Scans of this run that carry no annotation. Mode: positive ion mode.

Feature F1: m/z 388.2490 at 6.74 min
324.3219 [100%] / 282.0493 [98%] / 194.1156 [89%] / 227.0372 [85%] / 325.3274 [75%] / 369.7607 [72%] / 299.0700 [71%] / 341.3058 [71%] / 277.0016 [68%] / 297.3013 [66%] / 149.0923 [64%] / 268.0037 [63%] / 385.2841 [63%] / 111.1175 [62%]

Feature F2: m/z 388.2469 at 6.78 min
388.2419 [100%] / 385.2855 [28%] / 329.2288 [22%] / 139.9201 [19%] / 320.0850 [18%] / 194.1145 [17%] / 311.1913 [17%] / 206.1356 [17%] / 294.1685 [16%] / 321.1071 [16%] / 98.1116 [15%] / 264.2650 [15%] / 192.0942 [15%] / 176.0946 [14%]

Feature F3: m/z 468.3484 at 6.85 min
294.3116 [100%] / 295.3169 [63%] / 312.3203 [41%] / 155.0066 [19%] / 448.3316 [18%] / 198.0497 [14%] / 392.2820 [12%] / 394.2836 [12%] / 340.2010 [12%] / 369.1593 [11%] / 295.9286 [11%] / 98.9822 [10%] / 120.0861 [10%] / 223.1642 [10%]

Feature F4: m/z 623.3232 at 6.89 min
443.2516 [100%] / 341.2961 [65%] / 620.4303 [42%] / 265.0029 [36%] / 506.8257 [36%] / 391.7798 [34%] / 445.2752 [34%] / 621.3882 [34%] / 366.1518 [34%] / 283.0175 [31%] / 349.1767 [31%] / 342.7075 [31%] / 546.4086 [31%] / 515.1386 [29%]

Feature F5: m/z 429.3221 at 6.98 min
311.2917 [100%] / 312.2880 [57%] / 279.2471 [56%] / 328.0622 [54%] / 423.6648 [52%] / 339.0387 [51%] / 414.1191 [49%] / 352.8625 [46%] / 406.8056 [46%] / 159.0822 [45%] / 172.1093 [45%] / 321.2101 [45%] / 403.6946 [45%] / 102.8820 [44%]

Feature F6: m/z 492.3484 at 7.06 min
322.3373 [100%] / 320.3260 [89%] / 338.3417 [46%] / 454.2111 [25%] / 267.1624 [24%] / 351.1412 [23%] / 323.7343 [22%] / 489.3485 [22%] / 272.2053 [21%] / 389.2745 [21%] / 123.9387 [20%] / 324.3589 [20%] / 381.1512 [20%] / 203.1191 [20%]

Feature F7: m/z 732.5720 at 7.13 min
184.0711 [100%] / 589.5566 [21%] / 591.5756 [14%] / 592.5754 [12%] / 407.2321 [12%] / 339.2871 [10%] / 732.5646 [9%] / 264.8830 [8%] / 54.9980 [7%] / 340.2773 [7%] / 326.1773 [7%] / 351.1464 [7%] / 54.9390 [7%] / 100.1132 [7%]

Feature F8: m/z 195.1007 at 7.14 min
121.0277 [100%] / 111.0443 [32%] / 150.1264 [31%] / 128.0466 [28%] / 178.1152 [28%] / 189.0576 [26%] / 100.9947 [25%] / 96.0483 [24%] / 150.0606 [24%] / 109.0124 [23%] / 110.9751 [23%] / 139.0370 [23%] / 174.9653 [21%] / 93.9279 [5%]

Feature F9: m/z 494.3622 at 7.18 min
323.3528 [100%] / 433.2504 [83%] / 381.1457 [75%] / 202.1185 [65%] / 322.3423 [53%] / 225.0716 [46%] / 341.3517 [40%] / 491.3848 [39%] / 298.9771 [39%] / 315.2354 [38%] / 422.3257 [38%] / 434.0275 [38%] / 264.2647 [36%] / 230.1162 [35%]

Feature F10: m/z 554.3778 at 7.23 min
554.3719 [100%] / 551.3422 [74%] / 233.0766 [31%] / 184.0782 [31%] / 375.1154 [29%] / 405.8038 [29%] / 505.3088 [29%] / 308.1429 [28%] / 476.0276 [27%] / 413.7999 [26%] / 497.1158 [26%] / 551.3003 [26%] / 552.3906 [26%] / 393.7802 [26%]

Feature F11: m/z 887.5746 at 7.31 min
628.5289 [100%] / 627.5359 [97%] / 184.0726 [61%] / 283.0103 [52%] / 553.2600 [48%] / 629.5484 [47%] / 341.2936 [46%] / 421.2286 [37%] / 343.3188 [35%] / 394.9076 [33%] / 798.4168 [33%] / 254.1464 [32%] / 503.2852 [32%] / 630.5365 [32%]

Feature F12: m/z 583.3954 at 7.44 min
384.7678 [100%] / 573.3672 [91%] / 535.2420 [89%] / 252.1621 [83%] / 383.2049 [80%] / 369.2173 [78%] / 415.1880 [78%] / 293.1678 [77%] / 443.3084 [76%] / 302.1664 [74%] / 371.7555 [74%] / 305.2408 [73%] / 541.7820 [73%] / 465.8406 [72%]

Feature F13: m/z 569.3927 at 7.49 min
279.1934 [100%] / 329.1714 [95%] / 327.1581 [51%] / 392.2878 [46%] / 505.3547 [45%] / 128.9574 [43%] / 309.6670 [43%] / 193.0437 [42%] / 243.0030 [39%] / 260.7911 [39%] / 300.9202 [38%] / 331.1624 [38%] / 265.0999 [38%] / 291.2162 [37%]

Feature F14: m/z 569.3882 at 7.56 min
279.1909 [100%] / 329.1684 [71%] / 327.1522 [56%] / 277.1726 [49%] / 281.1947 [31%] / 335.2092 [29%] / 328.1627 [29%] / 340.1801 [26%] / 492.3683 [23%] / 266.7244 [23%] / 436.3260 [21%] / 426.3242 [20%] / 192.9246 [19%] / 294.1681 [19%]

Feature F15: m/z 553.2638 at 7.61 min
551.3531 [100%] / 550.6285 [94%] / 417.2988 [72%] / 427.3190 [67%] / 550.3337 [65%] / 319.1534 [57%] / 322.1665 [57%] / 185.0806 [56%] / 367.9197 [54%] / 302.1427 [54%] / 425.3002 [52%] / 426.3152 [51%] / 270.1691 [50%] / 313.1768 [50%]

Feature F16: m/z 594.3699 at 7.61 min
495.0750 [100%] / 534.3370 [64%] / 496.0780 [53%] / 497.0760 [47%] / 340.2092 [40%] / 591.3780 [39%] / 512.3674 [34%] / 513.3599 [32%] / 498.0834 [32%] / 184.0712 [29%] / 335.2188 [28%] / 573.4254 [27%] / 562.3681 [26%] / 389.2054 [25%]

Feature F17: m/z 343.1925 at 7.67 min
341.3907 [100%] / 340.3909 [77%] / 118.9077 [37%] / 227.0253 [34%] / 341.1590 [34%] / 75.0543 [33%] / 234.9324 [32%] / 153.1238 [31%] / 129.0793 [30%] / 188.0415 [30%] / 261.0062 [30%] / 70.0896 [29%] / 161.0979 [29%] / 181.0575 [29%]

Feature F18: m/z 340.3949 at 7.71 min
139.1189 [100%] / 321.0177 [95%] / 250.1923 [89%] / 151.8099 [88%] / 189.1613 [83%] / 170.1528 [80%] / 125.0597 [79%] / 335.4156 [79%] / 240.1741 [77%] / 168.8607 [76%] / 232.8427 [73%] / 211.8861 [71%] / 323.1523 [71%] / 179.0452 [68%]

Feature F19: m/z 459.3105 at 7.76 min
457.3465 [100%] / 459.3040 [66%] / 350.1887 [19%] / 215.1467 [18%] / 323.3524 [17%] / 244.1294 [17%] / 397.2189 [17%] / 333.8546 [16%] / 88.0012 [16%] / 321.7271 [16%] / 109.0642 [16%] / 450.8740 [16%] / 122.0993 [15%] / 173.0891 [15%]

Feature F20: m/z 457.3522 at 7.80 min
136.9271 [100%] / 277.1768 [63%] / 337.7323 [63%] / 455.3417 [62%] / 415.7029 [59%] / 163.1108 [58%] / 343.2556 [58%] / 368.7016 [58%] / 129.0588 [57%] / 320.7075 [57%] / 123.1100 [55%] / 223.7940 [55%] / 233.0640 [55%] / 318.2545 [55%]

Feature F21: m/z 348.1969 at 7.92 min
219.1695 [100%] / 348.1986 [47%] / 220.1766 [34%] / 100.8828 [29%] / 224.1754 [27%] / 295.1893 [26%] / 158.9619 [25%] / 178.2054 [25%] / 216.9273 [24%] / 335.1448 [23%] / 317.1314 [23%] / 218.9120 [22%] / 205.1203 [21%] / 264.2779 [21%]

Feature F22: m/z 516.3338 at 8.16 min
516.3271 [100%] / 248.1221 [91%] / 456.3096 [46%] / 344.1809 [42%] / 404.1994 [31%] / 513.4138 [31%] / 363.1674 [29%] / 359.2462 [24%] / 213.0709 [23%] / 230.1116 [23%] / 419.2387 [22%] / 432.8391 [22%] / 266.1366 [21%] / 339.2255 [19%]

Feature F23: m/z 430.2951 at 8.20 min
318.1652 [100%] / 430.2909 [90%] / 428.3456 [80%] / 311.2931 [38%] / 339.2204 [36%] / 371.2289 [32%] / 340.2267 [28%] / 408.2998 [28%] / 417.1039 [27%] / 418.3397 [27%] / 184.0702 [27%] / 197.1132 [24%] / 217.0973 [24%] / 277.1972 [24%]

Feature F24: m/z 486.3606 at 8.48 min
374.2294 [100%] / 486.3553 [69%] / 244.0918 [19%] / 375.2285 [16%] / 262.1006 [15%] / 137.9299 [14%] / 244.9258 [13%] / 316.8195 [12%] / 168.0734 [12%] / 457.9463 [11%] / 405.2348 [11%] / 247.2002 [11%] / 430.9256 [11%] / 56.0038 [10%]

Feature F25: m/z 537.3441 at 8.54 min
537.3366 [100%] / 535.3257 [49%] / 236.1228 [42%] / 254.1329 [37%] / 204.1323 [35%] / 193.0479 [34%] / 222.1121 [25%] / 423.1992 [25%] / 296.1457 [23%] / 478.3240 [23%] / 149.0558 [22%] / 125.0241 [21%] / 491.8255 [21%] / 413.2573 [21%]

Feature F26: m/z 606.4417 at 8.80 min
322.1616 [100%] / 434.2880 [44%] / 323.1685 [37%] / 276.1526 [34%] / 266.1390 [26%] / 603.3956 [19%] / 336.1791 [18%] / 304.1534 [18%] / 345.1706 [18%] / 264.2681 [18%] / 227.1627 [15%] / 321.1670 [15%] / 604.4008 [15%] / 546.4136 [14%]

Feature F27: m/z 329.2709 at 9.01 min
236.2309 [100%] / 184.0700 [99%] / 237.2332 [70%] / 185.0724 [67%] / 264.2552 [65%] / 63.0963 [48%] / 185.0535 [43%] / 69.8966 [42%] / 111.0463 [40%] / 327.3842 [40%] / 135.1181 [38%] / 327.1729 [38%] / 327.3200 [37%] / 288.0939 [36%]

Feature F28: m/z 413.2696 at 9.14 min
301.1370 [100%] / 189.0131 [83%] / 302.1402 [42%] / 190.0205 [22%] / 171.0048 [19%] / 125.0054 [16%] / 278.3345 [16%] / 104.1083 [15%] / 268.1595 [15%] / 193.2097 [14%] / 128.8469 [14%] / 337.1926 [14%] / 354.1272 [13%] / 172.0079 [13%]

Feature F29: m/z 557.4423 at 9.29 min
557.4384 [100%] / 237.1100 [18%] / 554.5488 [15%] / 195.0565 [14%] / 236.1288 [13%] / 360.0157 [12%] / 443.7735 [12%] / 149.0632 [12%] / 195.1021 [11%] / 276.1085 [10%] / 77.9116 [10%] / 380.2908 [10%] / 539.4426 [10%] / 294.1921 [10%]

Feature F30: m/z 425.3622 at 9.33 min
425.3576 [100%] / 392.3189 [7%] / 321.1960 [7%] / 259.8058 [6%] / 283.7588 [6%] / 166.0605 [6%] / 413.0514 [6%] / 395.0300 [6%] / 104.1203 [6%] / 168.1043 [5%] / 173.9957 [5%] / 280.2618 [5%] / 126.9797 [5%] / 398.2068 [5%]

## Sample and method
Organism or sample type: Homo sapiens
MS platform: maXis
Run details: method: LC-MS/MS positive mode, maXis qTOF; material: sputum; clinical group: cystic fibrosis; extract: ethyl acetate then methanol
Data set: Longitudinal CF Sputum Through Exacerbation UPLC-MS/MS
MassIVE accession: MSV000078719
